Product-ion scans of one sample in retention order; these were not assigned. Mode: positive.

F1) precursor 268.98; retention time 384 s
{"peakList": {"119.951": 20, "175.003": 4, "248.861": 5, "250.940": 5, "250.969": 5, "251.932": 4, "251.967": 74, "252.964": 100, "257.866": 16, "257.879": 5, "266.871": 8, "268.979": 7}}

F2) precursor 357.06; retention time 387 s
{"peakList": {"266.999": 57, "267.999": 74, "268.996": 100, "269.978": 6, "270.975": 9, "285.010": 32, "286.010": 45, "287.006": 58, "338.805": 8, "340.039": 7, "341.035": 8}}

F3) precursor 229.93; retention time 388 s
{"peakList": {"108.044": 45, "119.951": 99, "132.102": 22, "151.039": 23, "170.935": 23, "172.914": 67, "183.956": 22, "197.901": 72, "210.945": 48, "211.925": 25, "212.980": 100, "213.913": 57, "213.979": 27, "215.911": 39}}

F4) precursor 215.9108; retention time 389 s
{"peakList": {"119.951": 78, "170.915": 9, "171.930": 19, "186.930": 21, "188.071": 14, "196.930": 65, "197.131": 9, "197.901": 100, "197.913": 13, "197.926": 8, "197.933": 8, "198.054": 9, "203.925": 10, "215.911": 44}}

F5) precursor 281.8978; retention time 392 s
{"peakList": {"119.951": 7, "214.928": 5, "235.928": 14, "248.989": 5, "253.939": 7, "265.020": 100, "266.019": 24, "266.999": 5}}

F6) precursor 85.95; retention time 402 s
{"peakList": {"59.027": 51, "78.965": 58, "80.971": 100}}

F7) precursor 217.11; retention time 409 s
{"peakList": {"111.044": 7, "111.081": 4, "155.070": 100, "173.081": 49, "199.097": 47}}

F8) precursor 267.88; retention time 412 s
{"peakList": {"250.968": 100, "251.968": 26}}

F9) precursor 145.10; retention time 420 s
{"peakList": {"91.956": 6, "100.932": 6, "100.967": 7, "102.948": 4, "103.075": 6, "103.956": 6, "105.935": 30, "117.070": 4, "119.951": 19, "120.965": 5, "128.071": 100}}

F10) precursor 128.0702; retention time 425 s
{"peakList": {"82.065": 89, "100.076": 17, "105.935": 6, "110.060": 100, "111.044": 68, "119.951": 18, "128.071": 40}}

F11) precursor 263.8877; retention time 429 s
{"peakList": {"105.935": 25, "119.951": 100, "119.975": 25, "120.024": 70, "120.965": 21, "204.086": 19, "222.864": 20, "236.834": 69, "240.875": 26, "245.878": 81, "246.066": 16, "246.819": 75, "254.844": 70, "263.888": 28}}

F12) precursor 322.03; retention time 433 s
{"peakList": {"223.039": 9, "251.034": 74, "295.024": 100, "304.025": 75, "305.028": 7}}

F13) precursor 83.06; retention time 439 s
{"peakList": {"50.293": 32, "51.216": 40, "53.005": 33, "54.436": 33, "56.050": 100, "57.383": 32, "61.220": 33, "61.808": 35, "70.579": 32, "71.187": 38, "73.698": 36, "74.325": 32, "76.500": 35, "80.692": 32}}

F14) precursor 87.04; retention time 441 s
{"peakList": {"65.954": 37, "68.925": 30, "68.981": 34, "77.957": 100}}

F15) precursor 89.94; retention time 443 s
{"peakList": {"51.895": 6, "67.936": 8, "68.993": 26, "72.893": 8, "77.999": 100, "78.999": 92, "82.996": 50, "83.997": 40, "87.004": 32, "88.004": 50}}

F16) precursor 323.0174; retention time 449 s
{"peakList": {"223.039": 4, "251.034": 35, "295.024": 47, "304.025": 37, "305.028": 8, "323.019": 100}}

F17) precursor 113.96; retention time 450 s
{"peakList": {"53.061": 12, "73.950": 12, "86.060": 100, "90.949": 12, "105.935": 15}}

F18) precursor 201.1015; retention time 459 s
{"peakList": {"108.044": 100, "184.076": 10, "201.103": 5}}

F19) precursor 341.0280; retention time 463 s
{"peakList": {"119.951": 7, "242.972": 6, "322.035": 12, "323.019": 100, "324.008": 6, "324.987": 72}}

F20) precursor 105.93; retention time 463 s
{"peakList": {"68.006": 13, "73.945": 24, "82.972": 12, "87.945": 100, "95.108": 15}}

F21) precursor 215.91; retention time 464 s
{"peakList": {"119.951": 21, "170.060": 7, "171.931": 7, "174.957": 8, "185.084": 35, "186.087": 8, "187.087": 100, "187.933": 11, "188.071": 73, "188.090": 23, "196.931": 9, "197.901": 57, "198.055": 41, "215.912": 30}}

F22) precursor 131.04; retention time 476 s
{"peakList": {"102.948": 9, "104.035": 5, "112.956": 100, "119.951": 29}}

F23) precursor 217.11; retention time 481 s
{"peakList": {"111.044": 6, "111.081": 4, "155.070": 100, "173.081": 46, "199.097": 47}}

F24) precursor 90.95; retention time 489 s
{"peakList": {"67.042": 23, "72.937": 53, "73.048": 24, "78.999": 100, "80.971": 38, "83.997": 58, "88.004": 100, "89.002": 34}}

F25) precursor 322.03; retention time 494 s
{"peakList": {"223.039": 7, "251.034": 66, "295.024": 87, "304.025": 100, "305.028": 5}}

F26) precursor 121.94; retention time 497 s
{"peakList": {"53.999": 7, "80.971": 8, "92.910": 8, "105.854": 7, "119.951": 100, "119.976": 13, "120.024": 21}}

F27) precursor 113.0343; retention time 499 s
{"peakList": {"57.021": 47, "86.973": 26, "89.937": 23, "95.049": 100, "95.085": 39}}

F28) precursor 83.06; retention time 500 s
{"peakList": {"56.050": 100, "57.951": 15, "72.935": 18, "75.981": 19}}

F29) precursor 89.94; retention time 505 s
{"peakList": {"58.897": 4, "68.994": 20, "72.044": 6, "77.999": 100, "78.999": 32, "80.971": 7, "82.997": 36, "83.997": 8, "87.004": 51, "88.004": 27}}

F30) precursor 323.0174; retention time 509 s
{"peakList": {"223.040": 5, "251.034": 44, "295.024": 57, "304.025": 51, "305.028": 10, "323.019": 100}}

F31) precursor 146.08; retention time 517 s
{"peakList": {"55.935": 13, "73.945": 13, "91.956": 25, "100.932": 7, "100.957": 10, "102.948": 7, "105.935": 100, "117.935": 10, "119.951": 50, "119.976": 15, "120.965": 7, "128.071": 11, "129.946": 14, "129.971": 9}}

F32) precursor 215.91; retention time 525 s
{"peakList": {"119.951": 55, "120.024": 11, "136.063": 18, "171.931": 22, "185.084": 27, "187.087": 67, "187.933": 14, "188.071": 52, "196.929": 16, "197.901": 100, "197.972": 7, "198.055": 39, "200.094": 14, "215.912": 55}}

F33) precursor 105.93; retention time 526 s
{"peakList": {"60.928": 15, "65.900": 20, "73.945": 48, "78.966": 16, "87.865": 17, "87.945": 100, "99.061": 22, "104.080": 19}}

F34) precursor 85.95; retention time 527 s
{"peakList": {"52.657": 85, "53.725": 78, "59.001": 83, "60.416": 100, "61.612": 81, "61.632": 81, "62.113": 90, "63.462": 83, "63.486": 100, "63.770": 77, "66.428": 79, "67.337": 77, "67.675": 77, "81.273": 78}}

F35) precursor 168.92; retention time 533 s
{"peakList": {"98.074": 13, "105.935": 13, "119.951": 100, "120.024": 17, "123.080": 35, "123.117": 32, "127.039": 36, "127.956": 14, "142.070": 12, "150.908": 41, "150.914": 35, "151.075": 33, "151.112": 27, "151.896": 43}}

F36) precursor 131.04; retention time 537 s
{"peakList": {"102.948": 6, "112.956": 100, "119.951": 20}}

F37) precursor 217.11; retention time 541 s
{"peakList": {"111.044": 6, "155.070": 100, "173.081": 47, "199.097": 46}}

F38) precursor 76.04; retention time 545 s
{"peakList": {"50.051": 46, "52.210": 44, "53.149": 41, "54.928": 48, "58.960": 45, "59.037": 100, "60.678": 48, "66.724": 54, "67.408": 45, "74.041": 43}}

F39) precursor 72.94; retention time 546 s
{"peakList": {"51.431": 86, "51.563": 85, "53.347": 85, "55.787": 94, "56.660": 94, "57.559": 94, "58.211": 100, "59.227": 91, "62.709": 92, "63.528": 91, "68.484": 85, "69.661": 94, "70.287": 92, "71.155": 93}}

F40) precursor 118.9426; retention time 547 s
{"peakList": {"83.027": 46, "88.864": 48, "103.071": 43, "105.935": 100, "108.897": 43, "115.092": 43}}

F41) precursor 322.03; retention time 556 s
{"peakList": {"223.039": 8, "251.034": 68, "295.024": 90, "304.024": 100, "305.028": 5}}

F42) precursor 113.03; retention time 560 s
{"peakList": {"57.021": 35, "60.977": 18, "72.935": 21, "76.072": 18, "95.049": 100, "95.086": 39, "102.948": 27, "108.013": 17}}

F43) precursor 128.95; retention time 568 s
{"peakList": {"70.958": 6, "83.068": 5, "83.085": 17, "96.961": 100, "100.956": 5, "102.948": 5, "110.953": 5, "110.961": 13, "111.080": 10, "114.972": 8, "119.951": 38, "120.024": 9, "124.967": 13, "128.951": 15}}

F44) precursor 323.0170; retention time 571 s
{"peakList": {"223.039": 4, "251.034": 33, "295.024": 44, "304.025": 33, "305.028": 8, "323.019": 100}}

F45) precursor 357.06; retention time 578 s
{"peakList": {"267.000": 41, "267.999": 44, "268.996": 100, "270.975": 10, "285.010": 23, "286.010": 25, "287.006": 59, "338.805": 5, "341.035": 9}}

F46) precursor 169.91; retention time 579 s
{"peakList": {"105.935": 20, "116.145": 9, "116.981": 10, "119.943": 17, "119.951": 89, "119.968": 14, "120.024": 18, "144.843": 10, "147.183": 12, "151.896": 40, "151.907": 100, "151.967": 39, "152.072": 13, "169.906": 78}}

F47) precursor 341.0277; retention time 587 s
{"peakList": {"322.035": 11, "323.019": 100, "324.987": 51}}

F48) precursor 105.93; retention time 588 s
{"peakList": {"52.896": 12, "64.890": 13, "73.945": 24, "74.930": 13, "84.006": 10, "87.945": 100, "98.106": 10}}

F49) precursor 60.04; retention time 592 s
{"peakList": {"51.329": 100}}

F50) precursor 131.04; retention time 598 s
{"peakList": {"102.948": 4, "112.956": 100, "119.951": 14}}

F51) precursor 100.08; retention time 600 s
{"peakList": {"52.041": 94, "72.935": 92, "76.942": 100, "81.028": 88, "84.047": 98}}

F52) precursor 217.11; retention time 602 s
{"peakList": {"111.044": 6, "155.070": 100, "173.081": 44, "199.097": 45}}

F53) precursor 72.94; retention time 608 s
{"peakList": {"50.966": 75, "51.118": 91, "56.578": 65, "57.430": 80, "59.608": 72, "61.092": 91, "64.852": 100, "69.224": 80, "70.870": 99}}

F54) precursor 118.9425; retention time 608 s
{"peakList": {"51.035": 91, "65.992": 95, "68.931": 87, "73.935": 80, "107.901": 100, "114.996": 89}}

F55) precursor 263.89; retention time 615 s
{"peakList": {"119.951": 100, "119.976": 22, "186.076": 33, "203.857": 42, "204.087": 28, "220.003": 17, "235.870": 22, "236.834": 70, "245.878": 92, "245.937": 21, "246.066": 25, "246.819": 58, "254.844": 60, "263.886": 23}}

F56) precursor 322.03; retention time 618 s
{"peakList": {"223.039": 9, "251.034": 77, "295.024": 100, "304.025": 87, "305.028": 6}}

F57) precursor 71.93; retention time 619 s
{"peakList": {"51.610": 89, "51.769": 68, "54.475": 79, "60.225": 72, "60.993": 95, "61.362": 88, "61.571": 78, "62.598": 83, "65.612": 100}}

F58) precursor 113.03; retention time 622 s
{"peakList": {"56.927": 13, "57.021": 45, "64.044": 14, "95.049": 100}}

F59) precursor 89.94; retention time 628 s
{"peakList": {"53.940": 15, "60.927": 16, "68.993": 23, "72.045": 15, "75.069": 13, "77.999": 100, "78.999": 74, "82.997": 53, "83.036": 15, "83.997": 23, "87.004": 66, "88.004": 49}}

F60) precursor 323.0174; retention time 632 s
{"peakList": {"223.039": 6, "251.034": 51, "295.024": 67, "304.025": 61, "305.028": 13, "323.019": 100}}

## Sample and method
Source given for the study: environmental samples
Instrument: LTQ Orbitrap Velos Pro
This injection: setting: East Elk stream; treatment: DBNPA biocide; health: hydraulic fracturing unimpacted; material: stream water; microcosm type: biotic; time: day 0
Data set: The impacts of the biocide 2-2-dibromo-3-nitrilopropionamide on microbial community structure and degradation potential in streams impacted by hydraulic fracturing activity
